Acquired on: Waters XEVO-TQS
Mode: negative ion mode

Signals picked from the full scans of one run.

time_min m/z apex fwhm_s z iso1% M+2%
8.87 121.186 2.0e6 37 - - -
8.87 117.217 1.7e6 18 - - -
8.87 292.569 1.7e6 76 - - -
8.92 173.044 7.4e6 45 - - -
8.92 95.128 6.2e6 100 - - -
8.92 95.192 6.1e6 79 - - -
8.92 172.596 4.3e6 47 - - -
8.92 264.977 4.2e6 18 - - -
8.92 233.160 3.7e6 55 - - -
8.92 172.404 3.1e6 16 - - -
8.92 154.798 3.1e6 95 - - -
8.92 195.004 3.1e6 69 - - -
8.92 217.155 2.9e6 29 - - -
8.92 154.670 2.9e6 61 - - -
8.92 208.832 2.3e6 37 - - -
8.92 210.881 1.9e6 58 - - -
8.92 232.455 1.9e6 58 - - -
8.92 286.935 1.7e6 63 - - -
8.92 194.363 1.7e6 32 - - -
8.96 172.980 6.5e6 121 - - -
8.96 196.924 2.9e6 34 - - -
8.96 195.068 2.8e6 61 - - -
8.96 194.555 2.4e6 50 - - -
8.96 286.679 2.1e6 29 - - -
8.96 210.817 1.9e6 16 - - -
8.96 209.152 1.9e6 71 - - -
9.00 173.172 5.0e6 113 - - -
9.00 94.616 4.7e6 132 - - -
9.00 197.116 3.7e6 11 - - -
9.00 155.118 3.6e6 84 - - -
9.00 155.054 3.3e6 79 - - -
9.00 194.876 2.9e6 53 - - -
9.00 196.668 2.6e6 29 - - -
9.00 196.860 2.4e6 158 - - -
9.00 286.807 2.3e6 21 - - -
9.00 174.773 2.2e6 47 - - -
9.00 196.604 2.0e6 55 - - -
9.00 292.889 1.9e6 45 - - -
9.05 119.009 3.3e6 105 - - -
9.05 232.647 3.0e6 37 - - -
9.05 155.182 2.9e6 69 - - -
9.05 208.576 2.3e6 37 - - -
9.05 211.009 1.7e6 40 - - -
9.09 172.852 6.0e6 113 - - -
9.09 172.660 5.4e6 116 - - -
9.09 172.532 4.2e6 121 - - -
9.09 154.990 3.4e6 71 - - -
9.14 194.812 3.4e6 66 - - -
9.14 232.903 3.1e6 58 - - -
9.14 232.967 3.0e6 47 - - -
9.14 287.063 2.3e6 24 - - -
9.18 194.684 2.9e6 29 - - -
9.18 194.427 2.9e6 8 - - -
9.18 286.551 2.4e6 32 - - -
9.18 173.364 2.0e6 34 - - -
9.18 292.825 1.9e6 76 - - -
9.18 154.478 1.9e6 132 - - -
9.18 117.153 1.8e6 42 - - -
9.22 95.064 6.0e6 74 - - -
9.22 232.583 4.2e6 42 - - -
9.22 197.180 3.1e6 16 - - -
9.22 116.897 2.5e6 29 - - -
9.22 292.697 1.9e6 103 - - -
9.22 286.615 1.8e6 37 - - -
9.27 286.487 2.2e6 42 - - -
9.27 287.191 2.0e6 34 - - -
9.31 95.000 7.7e6 47 - - -
9.31 94.808 7.7e6 79 - - -
9.31 94.936 6.5e6 108 - - -
9.31 95.256 5.7e6 76 - - -
9.31 286.999 2.5e6 21 - - -
9.31 208.896 2.5e6 26 - - -
9.31 233.224 2.0e6 18 - - -
9.31 232.391 1.9e6 61 - - -
9.35 293.145 2.0e6 45 - - -
9.35 140.649 1.8e6 63 - - -
9.40 118.881 2.5e6 40 - - -
9.40 115.040 2.1e6 24 - - -
9.40 62.347 1.8e6 21 - - -
9.44 94.872 5.8e6 116 - - -
9.44 632.348 1.7e6 34 - - -
9.49 94.744 6.1e6 82 - - -
9.57 76.817 3.1e6 32 - - -
9.57 118.625 2.0e6 18 - - -
9.62 118.817 2.6e6 132 - - -
9.66 478.851 1.7e6 29 - - -
9.75 76.625 3.2e6 11 - - -
9.75 76.561 2.5e6 45 - - -
9.75 155.246 1.9e6 26 - - -
9.79 498.311 2.9e6 26 - - -
9.79 76.945 2.2e6 40 - - -
9.84 266.833 3.1e6 11 - - -
9.84 119.137 2.5e6 61 - - -
9.84 119.329 1.9e6 74 - - -
9.88 264.657 2.6e6 95 - - -
9.88 77.073 2.2e6 32 - - -
9.93 94.552 5.0e6 13 - - -
9.97 119.201 2.7e6 87 - - -
9.97 152.109 2.0e6 18 - - -
10.01 265.233 2.3e6 92 - - -
